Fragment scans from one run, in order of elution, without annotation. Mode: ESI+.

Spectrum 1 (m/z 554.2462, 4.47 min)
- below 10%: 221.113,300.122,166.053,248.175,265.166,298.101,507.544
- 10-30%: 537.252,111.848,536.131,518.235,242.196,237.149,538.730,181.121,213.161
- above 30% of base peak: 554.245,536.240

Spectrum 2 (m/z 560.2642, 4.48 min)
- 10-30%: 558.263,129.113,354.199,484.668,176.985,498.285,326.872,433.874,200.152,516.066,521.195,539.266,443.868,426.219,140.067,313.006,540.212
- above 30% of base peak: 560.262

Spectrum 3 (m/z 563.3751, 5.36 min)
- 10-30%: 243.127,388.006,242.972,161.004,362.162,412.869,488.386,447.170,390.147,431.298,306.917,403.152,208.101,102.095,331.021,254.934,164.927
- above 30% of base peak: 563.375

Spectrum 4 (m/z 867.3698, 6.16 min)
- 10-30%: 454.176,349.133,437.202,455.171,613.995,438.195,551.077,674.995,568.179,259.128,441.764,723.344,734.033,430.325,556.775,573.113,508.224
- above 30% of base peak: 453.168

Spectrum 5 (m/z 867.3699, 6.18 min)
- below 10%: 107.091,313.164,449.169,393.306,673.900,811.005,768.293,93.068,401.179,210.101,516.151,325.949,377.854,541.200,775.014
- 10-30%: 455.175
- above 30% of base peak: 453.166,454.170

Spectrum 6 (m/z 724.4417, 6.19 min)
- below 10%: 171.020,325.217,411.279,577.002,359.259,525.045,165.919,178.921
- 10-30%: 437.255,440.194,655.019,324.050,438.053,453.174,540.221,439.201
- above 30% of base peak: 437.192,438.199

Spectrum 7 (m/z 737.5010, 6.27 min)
- below 10%: 254.896,329.187,391.795,450.899,521.254,354.042,399.195,338.800,333.871,441.176,149.057,493.125,377.148
- 10-30%: 437.192,432.828,229.169,118.092
- above 30% of base peak: 737.503

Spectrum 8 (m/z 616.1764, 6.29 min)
- below 10%: 498.153,493.041,91.001,559.165,421.864,531.960,310.963,145.104,381.080,557.109,290.073,524.490,529.162,422.873
- 10-30%: 558.163,614.181
- above 30% of base peak: 616.176,557.162

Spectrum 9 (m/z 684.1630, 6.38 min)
- below 10%: 579.142,593.155,499.144,500.163
- 10-30%: 580.143,616.170,655.173,522.142,595.171,539.144,658.178,639.151,540.150,596.172
- above 30% of base peak: 656.168,521.135,657.171,594.164

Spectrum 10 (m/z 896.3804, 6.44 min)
- below 10%: 614.184,616.267,619.194,656.161,657.182,615.196,614.240,616.999,588.003,570.266,719.260,504.735,770.979,253.258,617.283
- 10-30%: 618.181
- above 30% of base peak: 616.175,617.178

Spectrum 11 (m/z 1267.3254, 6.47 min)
- below 10%: 569.796,120.972,634.176,105.113,985.339,557.728,264.991,528.330,1225.813,1265.260,1223.976,549.044,616.471,618.201,568.246
- 10-30%: 617.181,614.172
- above 30% of base peak: 616.174

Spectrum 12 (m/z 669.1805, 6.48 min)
- below 10%: 419.190,383.681,580.044,305.008,245.031,283.020,615.188,351.186,656.146,228.090,511.259,519.152,281.014,371.088
- 10-30%: 654.168
- above 30% of base peak: 616.181,617.177,614.184

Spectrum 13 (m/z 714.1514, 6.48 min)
- below 10%: 157.007,614.262,184.071,301.098
- 10-30%: 615.204,380.254,649.744,672.127,250.133,690.165,401.235,610.170,618.186,454.061,576.984,616.259
- above 30% of base peak: 616.178,617.178

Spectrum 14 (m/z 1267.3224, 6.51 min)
- below 10%: 924.395,520.333,616.264,546.245,542.311,676.143,1002.146,1044.501,523.881,734.131,1109.395,614.180
- 10-30%: 618.186,681.223,514.996,1232.302
- above 30% of base peak: 616.174,617.180

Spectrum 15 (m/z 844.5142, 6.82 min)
- below 10%: 616.170,460.263,807.211,709.156,459.384,519.426,326.287,496.336,642.453,509.296,375.736,117.089,537.480
- 10-30%: 459.241,520.328
- above 30% of base peak: 518.320,519.324,104.108

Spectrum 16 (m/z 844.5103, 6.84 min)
- below 10%: 515.158,518.383,617.285,516.779,581.111,518.249,86.091,175.131,501.093,616.172,198.970,520.327,383.886,734.027
- 10-30%: 459.246,104.109,519.322
- above 30% of base peak: 518.322

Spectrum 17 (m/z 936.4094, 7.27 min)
- below 10%: 540.193,421.232,313.918,536.186,618.176,359.180,778.787,657.331,365.203,691.267,617.310,325.210,540.373,563.555,715.411
- 10-30%: 619.301
- above 30% of base peak: 616.176,617.179

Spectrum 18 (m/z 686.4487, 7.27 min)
- below 10%: 459.248,371.177,363.784,683.444,246.000,365.274,366.153,187.106,419.177,142.947,344.230
- 10-30%: 367.224,359.207,343.226,365.135,365.306
- above 30% of base peak: 365.205,366.206

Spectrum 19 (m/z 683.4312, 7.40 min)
- 10-30%: 183.211,431.216,586.246,498.162,583.414,656.169,361.176,164.938,522.149,368.254,172.952,276.831,388.042,663.062,210.122,330.032,579.120
- above 30% of base peak: 683.432

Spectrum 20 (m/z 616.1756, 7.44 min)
- below 10%: 555.256,335.129,133.084,512.140,546.327,228.096,204.893,263.163,257.212,542.654,516.901,555.177,562.394
- 10-30%: 558.166,614.183,301.142
- above 30% of base peak: 616.176,557.161

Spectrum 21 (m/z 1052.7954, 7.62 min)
- below 10%: 536.914,324.251,945.144,327.182,504.218,206.099,918.024,395.965,540.397,720.104,542.224,643.436,1015.031,523.116
- 10-30%: 538.404,539.396,213.144
- above 30% of base peak: 537.394

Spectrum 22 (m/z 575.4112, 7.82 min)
- 10-30%: 399.675,213.022,291.157,491.228,567.583,369.829,244.870,369.115,229.070,104.105,347.115,115.023,142.954,321.229,220.936,294.218,291.223
- above 30% of base peak: 575.408

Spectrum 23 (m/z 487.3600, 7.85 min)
- 10-30%: 183.042,451.354,98.985,111.077,201.053,425.083,95.087,209.143,270.956,251.162,344.967,223.071,123.117,127.021,132.098,163.031,176.996
- above 30% of base peak: 487.358

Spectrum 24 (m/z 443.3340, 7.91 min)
- 10-30%: 124.937,271.237,366.180,441.288,127.014,236.996,289.048,317.198,79.054,399.246,306.920,339.348,217.123,82.954,311.268,315.275,399.274
- above 30% of base peak: 443.333

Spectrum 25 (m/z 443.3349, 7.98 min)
- below 10%: 164.920,441.339,432.427,159.086,363.337,365.766,337.210,314.277
- 10-30%: 194.129,97.104,320.048,127.079,127.014,175.079,113.144,194.082,149.098
- above 30% of base peak: 443.333

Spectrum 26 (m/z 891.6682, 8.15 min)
- below 10%: 539.320,530.260,329.155,377.185,540.393,416.046,523.170,769.440,474.122,292.356,510.126,538.456,889.442
- 10-30%: 539.395,377.263,537.456
- above 30% of base peak: 537.393,538.397

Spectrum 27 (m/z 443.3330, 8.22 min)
- below 10%: 146.082,177.123,425.161,123.084,190.142,164.930,191.108,306.245,337.326,365.305,280.811,294.136,295.816,359.335,386.184,441.267
- 10-30%: 372.245
- above 30% of base peak: 443.333

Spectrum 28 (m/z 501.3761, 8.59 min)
- below 10%: 155.052,444.807,189.129,499.337,121.061,442.219,259.243,333.235,363.283,389.194,417.271,257.138,401.218,149.088,256.256,288.160
- 10-30%: 329.219
- above 30% of base peak: 501.373

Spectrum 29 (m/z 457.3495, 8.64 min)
- below 10%: 319.255,291.110,411.283,409.391
- 10-30%: 118.086,132.100,305.286,93.070,398.048,339.015,357.288,181.055,203.107,338.075,374.362,205.115,98.924
- above 30% of base peak: 457.351

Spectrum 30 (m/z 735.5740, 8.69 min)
- below 10%: 343.234,382.283,188.122,419.231,380.287,146.910,505.343,305.241,315.791,378.345,153.000,223.097,133.089,218.059,409.174
- 10-30%: 537.383
- above 30% of base peak: 379.283,184.073

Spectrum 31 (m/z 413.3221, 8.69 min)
- 10-30%: 173.132,317.209,366.268,182.110,351.317,129.092,95.050,301.132,183.061,211.843,326.955,343.116,149.018,163.150,191.144,205.058,222.959
- above 30% of base peak: 413.324

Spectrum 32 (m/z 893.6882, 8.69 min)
- below 10%: 363.162,377.364,537.047,204.075,558.409,532.148,415.162,421.338,538.278,295.112,677.425
- 10-30%: 377.299,539.401,376.319,537.465,379.286
- above 30% of base peak: 537.392,538.394

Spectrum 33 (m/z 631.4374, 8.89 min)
- 10-30%: 322.171,349.992,327.232,101.061,331.996,628.558,288.198,343.227,301.181,317.032,403.289,454.320,535.312,544.295,233.077,371.154,527.230
- above 30% of base peak: 631.435

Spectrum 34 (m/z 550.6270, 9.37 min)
- 10-30%: 454.959,152.074,381.291,527.977,225.106,117.092,325.263,359.142,133.973,265.178,295.265,410.110,359.994,547.461,267.056,399.325,133.102
- above 30% of base peak: 550.625

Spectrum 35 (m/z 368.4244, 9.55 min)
- 10-30%: 325.326,109.103,164.925,128.955,107.085,350.177,95.050,229.215,247.046,353.324,121.013,308.329,213.123,312.149,184.981,278.305
- above 30% of base peak: 368.421,324.328

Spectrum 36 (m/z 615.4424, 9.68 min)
- 10-30%: 133.084,573.352,162.915,218.080,557.173,206.896,184.892,98.076,140.069,491.339,613.421,613.354,305.085,365.295,400.969,90.977,289.989
- above 30% of base peak: 615.444

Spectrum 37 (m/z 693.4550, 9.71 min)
- below 10%: 505.362,291.087,691.430,389.034,427.279,651.591,365.283,569.707,445.374,387.326,508.418,365.143,464.375
- 10-30%: 437.221,171.104,691.476,211.092
- above 30% of base peak: 693.455

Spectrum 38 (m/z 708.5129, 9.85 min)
- below 10%: 496.262,283.121,309.125,496.339,543.261,357.194,181.081,497.212
- 10-30%: 551.326,663.445,705.478,644.137,154.002,706.483,607.482,335.212,372.173
- above 30% of base peak: 184.073

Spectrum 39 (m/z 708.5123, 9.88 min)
- below 10%: 667.589,186.094,343.138,200.124,275.157,706.507,553.329,177.112,415.126
- 10-30%: 663.452,607.394,551.323,495.262,565.624,211.094,121.066,422.113
- above 30% of base peak: 184.073

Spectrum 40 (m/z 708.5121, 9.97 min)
- 10-30%: 496.266,553.328,664.474,421.233,284.809,117.058,614.208,187.123,676.939,309.311,612.771
- above 30% of base peak: 607.392,551.330,184.075,608.394,663.453,495.265,552.334

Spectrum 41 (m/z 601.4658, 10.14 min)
- below 10%: 97.102,388.237,156.951,433.351,540.312,152.194,383.213
- 10-30%: 95.087,599.461,227.130,402.278,177.115,476.345,320.271,369.053,375.331,123.943
- above 30% of base peak: 601.462

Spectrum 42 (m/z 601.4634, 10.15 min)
- below 10%: 162.907,563.319,599.404,582.824,89.058,229.073,313.172,457.278,143.999,559.377,435.138,399.191,269.133,565.444,585.832,300.967,558.475
- above 30% of base peak: 601.464

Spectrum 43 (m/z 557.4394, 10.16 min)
- below 10%: 133.084,536.867,221.084
- 10-30%: 221.152,457.469,475.236,96.924,415.211,336.152,371.152,376.881,432.071,555.355,166.100,340.774,554.376,524.558
- above 30% of base peak: 557.439

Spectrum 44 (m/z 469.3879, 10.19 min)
- below 10%: 413.916,467.502,135.119,306.092
- 10-30%: 466.536,405.331,123.122,412.187,158.965,240.155,86.101,113.094,259.157,268.833,200.856,140.072,102.869
- above 30% of base peak: 469.382

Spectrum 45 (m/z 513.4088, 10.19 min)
- below 10%: 415.803,181.941,511.380,284.249,469.382,511.448
- 10-30%: 292.863,91.052,184.889,240.232,482.976,397.370,287.125,465.377,223.818,372.169,343.133
- above 30% of base peak: 513.413

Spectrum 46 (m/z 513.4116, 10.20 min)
- below 10%: 309.842,121.103,189.159,109.063,107.089,145.099,433.158,176.061,255.197,371.164,438.178,83.066,426.806,273.800,311.303,493.265,381.801
- above 30% of base peak: 513.411

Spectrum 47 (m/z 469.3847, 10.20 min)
- 10-30%: 123.119,457.260,389.394,302.157,168.108,240.059,330.216,467.381,329.400,379.839,203.992,431.377,124.096,174.017,137.134,284.805,450.683
- above 30% of base peak: 469.386

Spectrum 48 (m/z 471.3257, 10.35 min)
- 10-30%: 227.196,216.096,443.341,90.976,134.996,151.071,174.101,189.121,366.142,427.270,309.174,174.017,375.177,411.202,467.652,153.007
- above 30% of base peak: 471.326,469.384

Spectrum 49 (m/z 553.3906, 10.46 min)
- 10-30%: 315.222,385.175,551.337,123.113,242.282,510.189,362.760,181.081,504.319,442.336,167.071,341.865,184.891,296.271,311.127
- above 30% of base peak: 550.625,553.389,551.631

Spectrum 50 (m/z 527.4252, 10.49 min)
- 10-30%: 525.417,68.957,524.326,484.379,203.961,131.088,164.912,190.909,460.552,101.067,439.324,162.993,525.230,222.982,395.257,172.978,303.043
- above 30% of base peak: 527.428

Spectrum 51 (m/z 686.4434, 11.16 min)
- above 30% of base peak: 157.124,510.342,683.440,89.060,206.139,479.745,203.129,543.391,80.955,398.730,291.227,299.077,353.802,290.991,326.678,433.196,97.100,315.138

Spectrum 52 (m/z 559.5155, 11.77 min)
- 10-30%: 350.028,133.089,314.989,271.090,320.015,456.063,550.820,557.352,158.963,206.893,394.119,390.921,177.094,152.030,557.437,410.389
- above 30% of base peak: 559.511,557.502

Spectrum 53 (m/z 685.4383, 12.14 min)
- 10-30%: 341.019,669.548,73.072,265.199,357.127,260.131,378.914,518.195,683.356,193.009,200.949
- above 30% of base peak: 685.434,429.095,355.074,343.223,299.063,359.016,239.091

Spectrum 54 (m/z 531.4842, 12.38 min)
- 10-30%: 529.459,339.169,269.969,193.012,211.056,374.016,174.054,406.087,86.047,288.977,529.408,169.006,529.335,191.034,327.225,488.378,111.115
- above 30% of base peak: 531.490

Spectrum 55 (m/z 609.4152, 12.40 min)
- 10-30%: 374.936,268.298,291.219,514.100,606.548,230.991,382.961,545.525,206.896,606.428,150.083,455.542,533.346,74.056,261.165,381.364
- above 30% of base peak: 609.414,282.317

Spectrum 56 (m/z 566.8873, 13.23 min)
- below 10%: 471.317,312.341,564.607,224.022,362.925,156.141,132.983,226.986,282.816,369.149,90.977,226.283,252.884
- 10-30%: 159.972,294.941,91.980
- above 30% of base peak: 226.950,158.965

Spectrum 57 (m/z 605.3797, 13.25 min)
- below 10%: 97.078,180.926,257.158,468.203
- 10-30%: 200.951,534.783,218.920,411.090,223.975,266.858,318.776,286.913,268.002,216.915,485.408
- above 30% of base peak: 537.395,538.400,539.400

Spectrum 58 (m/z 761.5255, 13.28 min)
- 10-30%: 248.122,124.039,538.405,537.393,124.999,233.184,86.095,259.106,530.765,87.100,210.212,337.273,243.007,358.978,140.070,486.763
- above 30% of base peak: 247.117,184.074

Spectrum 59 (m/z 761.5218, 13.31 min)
- 10-30%: 248.120,537.396,404.131,124.039,538.426,559.542,242.288,256.820,306.896,86.095,147.055,158.966,374.808,133.107,759.455,185.089
- above 30% of base peak: 247.116,184.074

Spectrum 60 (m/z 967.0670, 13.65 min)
- 10-30%: 882.000,945.608,248.907,813.034,923.016,857.543,152.931,173.085,362.912,681.700,799.999,289.938,117.004,186.903,295.919,725.544,780.520
- above 30% of base peak: 922.009

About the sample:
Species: Mus musculus
MS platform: maXis
Preparation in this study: Tissue and swab extracts in ethanol-water (9:1) or methanol-water (1:1) with sulfa drug internal standards; reverse phase C18 LC-MS, ESI positive, maXis impact HD QTOF.
Sample: genotype: germ free; health: healthy; extract: ethanol-water (9:1); sex: female; method: extraction ethanol-water (9:1); C18 positive ESI
Data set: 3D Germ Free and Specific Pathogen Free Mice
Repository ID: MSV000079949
